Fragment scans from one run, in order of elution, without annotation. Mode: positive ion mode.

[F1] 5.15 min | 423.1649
89.060 / 349
109.065 / 188
133.086 / 258
147.081 / 176
185.096 / 171
211.113 / 169
215.108 / 173
225.128 / 207
227.107 / 246
229.122 / 227
239.107 / 192
241.123 / 217
253.124 / 216
255.139 / 183
257.117 / 205
267.138 / 175
269.154 / 190
271.133 / 306
285.113 / 219
295.133 / 211
297.149 / 171
299.128 / 321
313.107 / 179
313.143 / 360
317.139 / 232
327.123 / 233
341.139 / 364
345.135 / 275
359.150 / 537
363.144 / 223
369.175 / 170
377.161 / 250
387.142 / 376
391.147 / 213
405.155 / 596
423.166 / 1000

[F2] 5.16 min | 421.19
83.049 / 171
119.086 / 134
161.096 / 129
187.112 / 136
201.092 / 132
211.112 / 172
213.091 / 139
225.128 / 130
227.108 / 141
239.143 / 145
251.108 / 151
255.138 / 162
267.137 / 160
283.132 / 188
297.111 / 196
297.148 / 186
299.128 / 136
311.130 / 190
311.157 / 168
313.143 / 149
329.140 / 190
339.125 / 232
339.156 / 221
343.119 / 159
343.156 / 133
357.133 / 321
357.172 / 266
361.128 / 158
375.142 / 253
375.188 / 143
385.121 / 213
385.171 / 246
389.124 / 158
403.140 / 352
403.186 / 384
421.193 / 1000

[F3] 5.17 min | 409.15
109.065 / 185
157.101 / 198
173.096 / 202
187.112 / 187
199.112 / 179
201.091 / 201
211.112 / 191
215.107 / 185
227.107 / 200
229.122 / 227
239.107 / 212
241.123 / 226
243.101 / 216
253.121 / 192
257.117 / 302
271.133 / 275
285.112 / 231
285.148 / 182
287.128 / 179
299.127 / 347
299.163 / 179
303.123 / 220
313.106 / 210
317.139 / 291
327.122 / 293
327.159 / 361
331.118 / 254
331.154 / 202
345.134 / 475
345.172 / 267
363.145 / 371
373.128 / 312
373.166 / 350
391.133 / 444
391.184 / 339
409.148 / 1000

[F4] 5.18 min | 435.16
93.070 / 286
121.065 / 306
135.080 / 289
145.101 / 316
189.091 / 284
197.097 / 314
199.112 / 311
211.113 / 310
225.128 / 304
227.107 / 323
237.127 / 365
239.106 / 311
241.123 / 359
251.143 / 284
253.122 / 364
255.102 / 300
265.122 / 395
269.117 / 304
269.153 / 292
283.133 / 464
297.149 / 399
307.133 / 309
311.127 / 510
325.143 / 480
327.159 / 355
329.139 / 409
343.155 / 598
353.139 / 699
353.175 / 354
357.134 / 493
371.148 / 659
371.193 / 389
375.145 / 298
389.159 / 649
399.142 / 659
417.153 / 1000

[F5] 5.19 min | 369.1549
109.065 / 312
145.101 / 309
157.101 / 310
159.081 / 362
159.117 / 290
161.096 / 361
171.117 / 284
173.096 / 390
175.112 / 294
177.091 / 357
185.096 / 320
187.112 / 322
189.091 / 377
199.112 / 314
203.107 / 437
205.086 / 298
213.128 / 303
217.086 / 281
217.122 / 482
227.108 / 366
231.101 / 450
231.138 / 400
241.123 / 391
245.117 / 590
259.133 / 720
263.128 / 396
273.112 / 426
277.144 / 395
287.128 / 837
287.163 / 321
291.122 / 517
305.138 / 960
323.150 / 455
333.134 / 720
351.145 / 1000
369.152 / 473

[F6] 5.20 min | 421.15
173.096 / 92
211.112 / 105
213.091 / 84
225.129 / 93
227.107 / 109
241.122 / 105
255.138 / 109
267.138 / 97
269.117 / 83
269.152 / 101
279.138 / 96
283.133 / 121
287.127 / 97
297.112 / 96
297.148 / 142
311.128 / 147
311.164 / 154
315.123 / 98
315.160 / 93
329.139 / 126
329.175 / 82
339.123 / 103
339.159 / 181
343.116 / 103
343.154 / 115
357.132 / 169
357.172 / 207
359.147 / 84
375.140 / 149
375.182 / 84
385.127 / 104
385.169 / 191
389.123 / 90
403.130 / 174
403.184 / 244
421.149 / 1000

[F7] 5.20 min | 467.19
107.086 / 482
109.065 / 455
123.080 / 476
135.081 / 397
173.097 / 466
189.091 / 556
213.091 / 442
227.107 / 454
241.122 / 430
243.138 / 424
269.117 / 543
297.112 / 487
297.149 / 602
299.128 / 456
329.138 / 405
339.160 / 462
343.118 / 442
343.154 / 415
353.138 / 449
357.134 / 473
357.171 / 501
367.154 / 481
371.150 / 459
375.145 / 411
385.128 / 510
385.169 / 559
389.164 / 452
403.129 / 550
403.184 / 705
413.159 / 479
421.190 / 412
431.175 / 1000
435.172 / 502
447.346 / 982
449.139 / 507
449.191 / 650

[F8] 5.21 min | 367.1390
157.101 / 281
159.081 / 225
171.117 / 263
173.096 / 263
185.096 / 241
187.112 / 297
189.092 / 216
199.112 / 232
201.091 / 310
201.128 / 245
215.107 / 377
217.122 / 233
229.123 / 365
233.117 / 215
243.101 / 370
243.138 / 370
257.118 / 388
257.154 / 353
259.134 / 215
261.111 / 301
261.148 / 224
271.132 / 214
275.129 / 373
285.113 / 309
285.149 / 413
289.108 / 286
289.144 / 263
303.123 / 611
303.160 / 650
321.134 / 378
321.171 / 326
331.118 / 353
331.155 / 515
349.129 / 616
349.168 / 507
367.139 / 1000

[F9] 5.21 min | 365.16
145.101 / 190
157.102 / 263
159.117 / 198
161.096 / 176
171.117 / 281
173.096 / 190
183.117 / 191
185.132 / 202
187.112 / 196
189.091 / 178
199.112 / 241
213.092 / 223
213.128 / 251
215.107 / 226
227.107 / 256
227.143 / 179
231.138 / 216
241.123 / 349
245.116 / 214
255.138 / 335
259.132 / 285
269.118 / 182
273.113 / 247
273.148 / 363
283.133 / 333
287.128 / 283
301.109 / 270
301.144 / 621
305.138 / 246
319.118 / 183
319.154 / 537
329.138 / 459
333.140 / 218
347.112 / 263
347.151 / 749
365.162 / 1000

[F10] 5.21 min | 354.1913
88.039 / 319
94.065 / 141
95.086 / 345
102.055 / 30
108.081 / 51
119.086 / 42
126.055 / 36
145.101 / 36
154.086 / 45
155.107 / 102
166.086 / 32
173.096 / 35
175.112 / 30
180.102 / 72
187.112 / 43
205.123 / 43
216.139 / 98
226.108 / 57
244.133 / 39
248.164 / 87
276.159 / 32
294.170 / 95
308.185 / 1000
322.165 / 54
354.192 / 892

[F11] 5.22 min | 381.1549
119.086 / 206
157.101 / 241
159.117 / 200
171.117 / 247
173.096 / 283
187.112 / 209
189.091 / 288
199.111 / 250
201.091 / 242
203.107 / 215
211.113 / 231
213.128 / 220
215.107 / 319
229.123 / 357
231.102 / 226
239.108 / 212
243.138 / 338
257.117 / 446
261.112 / 200
271.133 / 350
273.148 / 223
275.128 / 295
285.112 / 279
289.143 / 332
299.128 / 446
299.164 / 227
303.123 / 369
317.139 / 704
317.175 / 201
321.135 / 291
335.149 / 410
345.134 / 445
345.171 / 244
363.144 / 781
363.183 / 275
381.155 / 1000

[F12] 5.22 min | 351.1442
119.086 / 148
145.101 / 131
150.078 / 299
157.101 / 204
159.080 / 120
159.117 / 141
161.096 / 136
171.117 / 166
173.096 / 131
185.096 / 148
187.112 / 139
189.090 / 122
199.112 / 170
203.107 / 204
213.092 / 124
213.127 / 148
217.123 / 172
227.107 / 161
227.143 / 131
231.101 / 158
231.137 / 133
241.123 / 200
243.138 / 135
245.117 / 205
259.133 / 276
269.117 / 180
273.113 / 182
287.128 / 413
287.164 / 195
291.125 / 121
305.138 / 332
315.123 / 227
315.159 / 242
333.134 / 422
333.171 / 221
351.144 / 1000

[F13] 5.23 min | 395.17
119.086 / 271
157.101 / 279
173.096 / 326
189.091 / 272
201.091 / 265
203.107 / 271
211.112 / 326
215.107 / 387
227.107 / 270
229.122 / 380
243.102 / 310
243.138 / 373
253.122 / 273
257.118 / 378
257.153 / 260
267.138 / 253
271.133 / 496
285.112 / 327
285.148 / 483
289.144 / 315
295.133 / 302
299.128 / 364
303.123 / 309
303.159 / 331
313.143 / 662
317.139 / 430
331.118 / 309
331.154 / 1000
335.149 / 264
341.138 / 320
349.129 / 337
349.167 / 374
359.150 / 657
377.122 / 324
377.161 / 925
395.172 / 959

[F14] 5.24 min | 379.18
157.101 / 271
171.117 / 292
173.096 / 270
185.096 / 257
199.111 / 264
211.112 / 301
213.091 / 293
213.127 / 288
227.107 / 401
229.122 / 295
241.123 / 370
243.138 / 296
255.101 / 265
255.138 / 362
259.132 / 258
269.117 / 336
269.153 / 379
271.133 / 295
273.113 / 389
273.144 / 281
287.128 / 553
287.164 / 278
297.148 / 513
301.108 / 311
301.144 / 317
315.123 / 570
315.159 / 777
325.143 / 264
333.134 / 470
333.170 / 283
343.118 / 438
343.155 / 586
347.116 / 282
361.129 / 777
361.166 / 729
379.178 / 1000

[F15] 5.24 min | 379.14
145.101 / 133
171.117 / 142
173.096 / 123
187.111 / 139
199.112 / 181
201.090 / 136
203.107 / 144
213.128 / 145
215.107 / 131
225.128 / 156
227.108 / 175
227.144 / 149
229.122 / 182
241.122 / 192
243.138 / 130
255.101 / 177
255.138 / 198
269.121 / 161
269.152 / 218
273.113 / 158
273.145 / 153
287.128 / 239
287.163 / 147
297.112 / 156
297.148 / 268
301.107 / 143
301.144 / 206
315.123 / 296
315.159 / 362
333.132 / 237
333.168 / 163
343.118 / 143
343.155 / 364
361.129 / 283
361.166 / 404
379.138 / 1000

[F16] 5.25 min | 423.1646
83.049 / 115
109.065 / 130
159.081 / 126
173.096 / 134
183.117 / 126
199.111 / 124
215.106 / 133
225.128 / 119
229.123 / 131
239.107 / 127
241.123 / 136
243.102 / 134
243.139 / 120
253.123 / 190
257.117 / 129
269.155 / 122
271.134 / 137
281.118 / 158
285.115 / 132
285.147 / 143
295.133 / 123
299.128 / 203
313.145 / 228
317.140 / 163
327.124 / 166
331.156 / 131
341.140 / 242
341.177 / 122
345.135 / 193
359.152 / 327
363.147 / 119
377.162 / 222
387.142 / 288
391.144 / 164
405.154 / 398
423.167 / 1000

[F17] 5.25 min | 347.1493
109.065 / 106
119.086 / 92
143.086 / 104
157.101 / 160
159.117 / 129
169.102 / 92
171.117 / 130
173.096 / 119
183.116 / 117
185.096 / 127
195.118 / 99
197.096 / 97
197.132 / 135
199.112 / 119
209.133 / 103
211.148 / 99
213.127 / 123
223.113 / 103
227.107 / 188
227.143 / 123
237.129 / 109
239.143 / 93
241.123 / 189
255.138 / 256
269.118 / 138
273.149 / 116
283.133 / 266
283.169 / 129
287.129 / 161
301.143 / 364
301.180 / 95
311.128 / 153
315.131 / 101
329.139 / 328
329.178 / 119
347.151 / 1000

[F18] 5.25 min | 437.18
83.049 / 354
89.060 / 378
97.065 / 351
109.065 / 393
173.096 / 403
197.097 / 372
211.112 / 356
213.092 / 372
215.107 / 349
227.108 / 367
241.121 / 378
253.123 / 529
257.118 / 399
267.138 / 526
271.133 / 346
285.112 / 374
285.149 / 361
295.132 / 463
299.128 / 481
309.148 / 527
313.143 / 493
327.123 / 443
327.160 / 625
331.154 / 347
341.140 / 505
345.131 / 397
355.155 / 778
359.151 / 417
373.167 / 948
377.162 / 419
383.148 / 473
391.182 / 442
401.161 / 835
405.166 / 425
419.131 / 512
419.176 / 1000

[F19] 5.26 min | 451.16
109.065 / 104
119.085 / 90
123.080 / 91
159.080 / 95
173.096 / 110
213.090 / 99
215.106 / 93
225.126 / 91
239.107 / 110
243.100 / 87
255.136 / 95
257.116 / 108
267.136 / 99
281.116 / 122
295.130 / 98
299.125 / 95
309.109 / 91
313.142 / 95
327.120 / 146
327.157 / 99
341.137 / 151
345.131 / 106
351.157 / 99
369.132 / 130
369.172 / 161
373.127 / 93
387.138 / 199
387.179 / 115
405.153 / 104
415.127 / 115
415.183 / 109
419.134 / 100
433.141 / 202
433.190 / 115
447.348 / 135
451.154 / 1000

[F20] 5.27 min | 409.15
157.101 / 120
171.116 / 134
173.097 / 133
201.091 / 121
213.127 / 125
215.107 / 148
227.107 / 136
229.123 / 132
239.108 / 137
241.123 / 154
243.101 / 153
257.118 / 185
267.138 / 140
271.100 / 128
271.131 / 147
285.112 / 187
299.128 / 187
299.164 / 152
303.122 / 156
313.113 / 134
313.143 / 125
317.139 / 164
327.122 / 177
327.159 / 210
331.120 / 167
331.149 / 147
345.134 / 312
345.171 / 197
355.155 / 144
363.145 / 276
373.127 / 208
373.166 / 280
377.123 / 125
391.134 / 407
391.187 / 208
409.148 / 1000

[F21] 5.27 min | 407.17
147.081 / 134
157.101 / 141
159.081 / 129
171.117 / 125
185.096 / 132
199.112 / 156
211.113 / 143
213.128 / 148
227.107 / 183
237.128 / 135
241.122 / 188
255.101 / 140
255.139 / 219
269.121 / 157
269.152 / 159
279.138 / 145
283.133 / 238
297.112 / 164
297.148 / 219
301.144 / 167
311.127 / 197
315.127 / 142
315.158 / 176
325.144 / 249
329.139 / 218
343.119 / 200
343.155 / 374
347.153 / 126
353.138 / 130
361.127 / 150
361.167 / 273
371.150 / 268
375.153 / 148
389.115 / 177
389.161 / 456
407.172 / 1000

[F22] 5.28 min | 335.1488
119.086 / 159
145.101 / 229
157.102 / 203
159.117 / 192
161.097 / 149
171.117 / 262
173.096 / 205
183.117 / 188
185.133 / 144
187.112 / 248
189.091 / 148
197.132 / 192
199.112 / 170
201.091 / 204
201.127 / 174
203.107 / 160
211.112 / 321
213.128 / 163
215.107 / 281
215.143 / 233
225.127 / 191
229.122 / 354
243.138 / 377
253.122 / 187
257.116 / 224
271.133 / 454
271.169 / 215
275.129 / 211
289.108 / 162
289.144 / 496
299.128 / 267
299.164 / 189
317.103 / 155
317.139 / 637
317.176 / 251
335.151 / 1000

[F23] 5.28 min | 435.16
105.070 / 285
107.086 / 346
135.080 / 296
147.081 / 329
157.101 / 355
159.081 / 374
161.096 / 287
173.096 / 327
223.112 / 329
225.129 / 378
237.128 / 360
251.108 / 322
265.122 / 365
269.117 / 436
279.137 / 341
283.134 / 444
297.112 / 346
297.148 / 319
311.127 / 693
311.164 / 302
325.144 / 496
325.180 / 289
329.139 / 368
339.122 / 341
343.155 / 473
353.138 / 477
353.176 / 349
357.135 / 371
371.149 / 794
375.145 / 403
389.159 / 592
399.136 / 428
399.189 / 500
403.141 / 431
417.149 / 1000
417.196 / 524

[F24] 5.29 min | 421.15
107.086 / 84
109.065 / 100
157.101 / 104
161.096 / 92
201.091 / 85
209.133 / 91
211.111 / 106
225.128 / 102
227.106 / 101
241.122 / 120
253.122 / 92
255.138 / 121
269.117 / 134
283.096 / 94
283.133 / 137
297.113 / 84
297.148 / 133
301.144 / 90
311.127 / 104
311.164 / 127
315.125 / 104
325.144 / 112
329.139 / 149
329.176 / 88
339.160 / 147
343.152 / 96
357.134 / 181
357.171 / 190
367.154 / 110
375.141 / 173
375.188 / 101
385.122 / 128
385.168 / 150
403.140 / 196
403.185 / 202
421.148 / 1000

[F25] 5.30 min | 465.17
79.054 / 349
93.070 / 400
95.049 / 371
95.086 / 345
107.086 / 460
109.065 / 405
145.101 / 416
147.080 / 363
151.076 / 323
159.081 / 358
163.076 / 337
173.096 / 351
199.112 / 325
225.127 / 343
239.107 / 316
253.122 / 315
267.138 / 377
281.117 / 410
283.133 / 318
299.129 / 338
309.147 / 432
313.143 / 339
323.129 / 354
327.124 / 356
337.143 / 439
341.139 / 413
355.156 / 565
369.131 / 524
383.147 / 597
383.188 / 340
401.159 / 826
405.155 / 360
429.147 / 586
433.158 / 490
447.164 / 1000
447.345 / 531

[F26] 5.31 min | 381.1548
95.086 / 243
105.070 / 1000
109.101 / 393
119.086 / 626
145.101 / 383
157.101 / 248
159.117 / 224
169.101 / 235
171.117 / 236
173.096 / 212
185.133 / 228
189.091 / 201
197.132 / 191
211.113 / 192
211.149 / 231
215.107 / 223
229.123 / 336
229.159 / 558
243.138 / 291
246.185 / 391
257.117 / 328
271.133 / 387
275.128 / 302
289.143 / 327
299.128 / 421
299.164 / 198
303.123 / 346
317.138 / 613
317.175 / 243
321.134 / 215
335.150 / 440
345.134 / 450
345.171 / 256
349.134 / 223
363.145 / 636
381.154 / 953

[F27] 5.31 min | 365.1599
145.101 / 181
157.101 / 234
159.117 / 177
161.096 / 171
171.117 / 244
173.096 / 208
185.133 / 185
187.112 / 170
199.112 / 269
203.107 / 172
213.092 / 184
213.128 / 217
215.107 / 184
217.122 / 168
227.107 / 255
227.143 / 187
231.137 / 181
241.122 / 343
245.117 / 193
255.137 / 351
257.153 / 179
259.133 / 306
269.118 / 204
273.114 / 212
273.148 / 294
283.133 / 312
287.128 / 257
301.109 / 188
301.143 / 666
305.139 / 199
319.117 / 224
319.155 / 447
329.139 / 481
347.113 / 231
347.150 / 620
365.161 / 1000

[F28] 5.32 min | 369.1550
102.055 / 584
119.086 / 353
145.101 / 297
147.081 / 351
159.081 / 348
159.117 / 325
161.096 / 368
171.117 / 344
173.096 / 364
173.133 / 292
175.076 / 295
187.112 / 361
189.091 / 427
199.112 / 367
201.127 / 334
203.107 / 397
213.128 / 316
217.122 / 435
227.107 / 382
229.122 / 307
231.101 / 415
231.138 / 380
243.139 / 304
245.117 / 666
259.133 / 623
263.127 / 361
273.112 / 372
277.144 / 379
287.128 / 825
291.123 / 588
305.138 / 936
315.123 / 313
323.148 / 362
333.133 / 816
351.144 / 1000
369.155 / 329

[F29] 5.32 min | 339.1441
119.086 / 359
133.101 / 412
145.101 / 375
157.101 / 392
159.117 / 525
161.096 / 323
163.075 / 345
171.117 / 365
173.096 / 527
173.133 / 362
175.112 / 341
177.092 / 341
187.112 / 544
189.091 / 393
201.091 / 476
201.127 / 469
203.106 / 356
205.122 / 399
215.107 / 646
219.102 / 418
219.138 / 388
229.122 / 618
233.118 / 585
243.102 / 354
247.133 / 525
257.118 / 643
257.153 / 400
261.112 / 607
275.128 / 1000
275.164 / 350
293.139 / 713
303.123 / 840
303.159 / 425
321.134 / 978
321.170 / 452
339.144 / 938

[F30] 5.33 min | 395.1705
157.102 / 152
161.096 / 150
171.117 / 178
173.096 / 146
182.081 / 203
187.112 / 154
203.107 / 151
215.107 / 205
217.122 / 150
225.128 / 173
229.122 / 171
231.103 / 147
243.079 / 182
243.102 / 152
243.139 / 148
253.123 / 198
257.117 / 193
271.133 / 255
285.112 / 226
285.148 / 316
289.144 / 206
299.128 / 203
303.124 / 186
303.159 / 162
313.143 / 356
317.139 / 227
331.118 / 216
331.154 / 529
341.139 / 209
349.126 / 187
349.166 / 256
359.149 / 475
363.108 / 159
377.122 / 216
377.162 / 499
395.168 / 1000

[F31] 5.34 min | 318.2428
81.070 / 14
93.070 / 12
95.085 / 20
105.070 / 12
107.085 / 13
109.101 / 14
119.086 / 17
121.101 / 12
137.133 / 12
159.117 / 22
161.133 / 31
173.133 / 42
177.090 / 14
187.148 / 14
201.164 / 26
205.085 / 14
212.115 / 12
219.139 / 23
221.154 / 50
229.195 / 68
237.111 / 14
241.195 / 20
251.090 / 12
255.122 / 17
261.186 / 11
265.107 / 12
271.205 / 26
272.131 / 16
272.166 / 12
283.118 / 19
289.216 / 127
300.124 / 34
300.162 / 19
300.232 / 20
301.216 / 21
318.242 / 1000

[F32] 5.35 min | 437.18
93.070 / 329
107.086 / 319
109.065 / 330
135.080 / 335
145.101 / 337
173.096 / 364
175.076 / 320
199.112 / 351
225.128 / 371
229.122 / 330
239.108 / 436
253.122 / 429
257.117 / 327
267.137 / 372
271.133 / 314
281.117 / 361
281.153 / 346
295.132 / 426
299.128 / 525
309.148 / 394
313.107 / 315
313.143 / 572
327.159 / 544
331.155 / 324
341.139 / 427
345.133 / 389
355.154 / 722
359.150 / 526
373.168 / 870
377.163 / 381
383.147 / 427
391.130 / 344
391.183 / 424
401.159 / 783
405.163 / 509
419.176 / 1000

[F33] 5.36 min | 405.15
83.049 / 59
95.049 / 56
109.065 / 57
157.102 / 65
159.117 / 59
161.097 / 62
189.092 / 65
197.132 / 63
209.133 / 56
211.112 / 69
215.107 / 55
225.129 / 79
239.107 / 65
241.122 / 57
253.123 / 84
255.137 / 70
257.118 / 58
267.138 / 82
281.118 / 69
281.153 / 67
285.150 / 69
295.133 / 99
299.128 / 83
313.144 / 146
323.127 / 86
323.164 / 82
341.139 / 159
341.176 / 122
345.133 / 73
359.151 / 146
369.130 / 75
369.174 / 91
373.134 / 75
387.140 / 188
387.191 / 129
405.154 / 1000

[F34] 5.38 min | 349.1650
109.065 / 201
145.101 / 257
157.101 / 239
159.117 / 197
169.101 / 188
171.117 / 307
183.117 / 212
185.132 / 191
187.112 / 231
197.133 / 260
199.112 / 235
201.091 / 220
201.128 / 202
203.106 / 190
211.112 / 229
215.107 / 250
225.127 / 335
227.106 / 208
229.123 / 302
239.143 / 264
243.102 / 295
243.138 / 313
257.117 / 364
257.154 / 360
267.138 / 204
271.133 / 263
275.129 / 199
285.112 / 287
285.148 / 632
289.145 / 214
303.123 / 402
303.159 / 521
313.143 / 452
331.118 / 396
331.155 / 793
349.167 / 1000

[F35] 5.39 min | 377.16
107.086 / 93
109.065 / 85
119.086 / 88
143.086 / 93
157.101 / 114
171.117 / 94
183.116 / 99
187.112 / 91
197.132 / 92
211.112 / 129
225.128 / 107
227.108 / 100
227.143 / 91
229.123 / 90
239.106 / 126
239.143 / 89
243.138 / 133
253.123 / 138
257.116 / 105
257.154 / 95
267.138 / 128
269.153 / 102
271.133 / 184
285.148 / 220
295.133 / 120
299.128 / 163
313.143 / 290
317.140 / 112
331.118 / 86
331.154 / 300
341.138 / 148
341.176 / 91
359.113 / 91
359.150 / 345
359.188 / 86
377.160 / 1000

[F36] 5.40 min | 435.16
83.050 / 335
107.086 / 351
109.065 / 341
119.086 / 387
123.081 / 363
185.097 / 381
187.113 / 342
209.133 / 360
223.113 / 354
225.092 / 362
225.129 / 337
227.107 / 410
241.123 / 338
255.102 / 330
255.138 / 401
265.123 / 383
279.139 / 383
283.133 / 480
293.118 / 339
297.150 / 376
311.128 / 512
325.145 / 540
329.140 / 370
343.157 / 450
353.137 / 551
353.180 / 458
357.136 / 495
371.148 / 867
371.192 / 527
375.151 / 382
389.163 / 668
399.137 / 518
399.186 / 626
403.146 / 336
417.148 / 1000
417.207 / 511

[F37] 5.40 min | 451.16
93.070 / 79
109.065 / 79
119.085 / 81
139.075 / 85
147.080 / 85
187.111 / 86
211.111 / 80
239.107 / 102
241.121 / 79
253.120 / 79
269.116 / 88
271.132 / 82
281.116 / 92
281.152 / 86
295.131 / 102
299.125 / 88
309.145 / 81
313.141 / 91
323.125 / 82
327.121 / 101
327.157 / 120
341.137 / 118
351.156 / 99
355.117 / 85
355.156 / 109
369.168 / 160
373.124 / 102
387.139 / 114
387.179 / 106
405.147 / 108
415.182 / 167
419.130 / 138
433.138 / 160
433.200 / 143
447.345 / 91
451.155 / 1000

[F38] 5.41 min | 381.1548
157.101 / 256
159.117 / 231
161.097 / 239
173.096 / 265
175.076 / 229
183.117 / 224
187.112 / 302
199.112 / 254
201.091 / 291
201.128 / 228
203.107 / 258
211.112 / 227
215.107 / 311
229.122 / 372
239.107 / 262
243.102 / 275
243.138 / 323
253.122 / 234
257.117 / 400
257.154 / 236
271.133 / 410
275.128 / 302
285.112 / 284
289.143 / 331
299.128 / 452
299.164 / 264
303.123 / 448
317.138 / 789
317.174 / 249
335.149 / 456
345.134 / 503
345.171 / 334
349.133 / 228
363.144 / 710
363.182 / 252
381.154 / 1000

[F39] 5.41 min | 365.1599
157.101 / 203
161.096 / 160
171.116 / 209
183.117 / 169
185.097 / 185
185.132 / 167
197.133 / 160
199.112 / 228
203.107 / 170
213.092 / 166
213.128 / 235
215.107 / 200
217.122 / 167
227.107 / 250
231.102 / 175
231.138 / 214
241.123 / 308
245.117 / 203
255.137 / 270
257.154 / 205
259.132 / 290
269.117 / 187
273.113 / 171
273.149 / 308
283.133 / 345
287.128 / 236
301.143 / 567
301.180 / 178
305.139 / 198
319.154 / 435
329.139 / 447
329.176 / 172
347.112 / 185
347.150 / 608
347.187 / 160
365.160 / 1000

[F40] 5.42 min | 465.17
95.049 / 112
109.065 / 107
119.086 / 141
121.102 / 97
123.081 / 119
159.080 / 106
173.097 / 128
175.076 / 119
175.111 / 95
189.092 / 99
215.107 / 112
219.102 / 97
239.107 / 114
253.122 / 109
269.153 / 97
285.112 / 119
295.133 / 130
309.148 / 103
313.143 / 129
323.128 / 104
327.122 / 100
337.143 / 105
341.139 / 145
355.154 / 120
359.150 / 112
369.133 / 129
383.147 / 168
383.188 / 143
387.146 / 97
401.158 / 190
419.170 / 125
429.147 / 250
433.154 / 98
447.161 / 269
447.346 / 177
465.176 / 1000

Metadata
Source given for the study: environmental samples
Mass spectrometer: Q Exactive
Study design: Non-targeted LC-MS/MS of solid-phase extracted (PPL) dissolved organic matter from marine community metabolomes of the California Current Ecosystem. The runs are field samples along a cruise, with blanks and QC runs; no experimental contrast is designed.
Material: seawater dissolved organic matter
Method: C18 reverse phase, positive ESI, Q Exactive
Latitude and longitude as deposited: 34.85 N, 121.53 W
Extract: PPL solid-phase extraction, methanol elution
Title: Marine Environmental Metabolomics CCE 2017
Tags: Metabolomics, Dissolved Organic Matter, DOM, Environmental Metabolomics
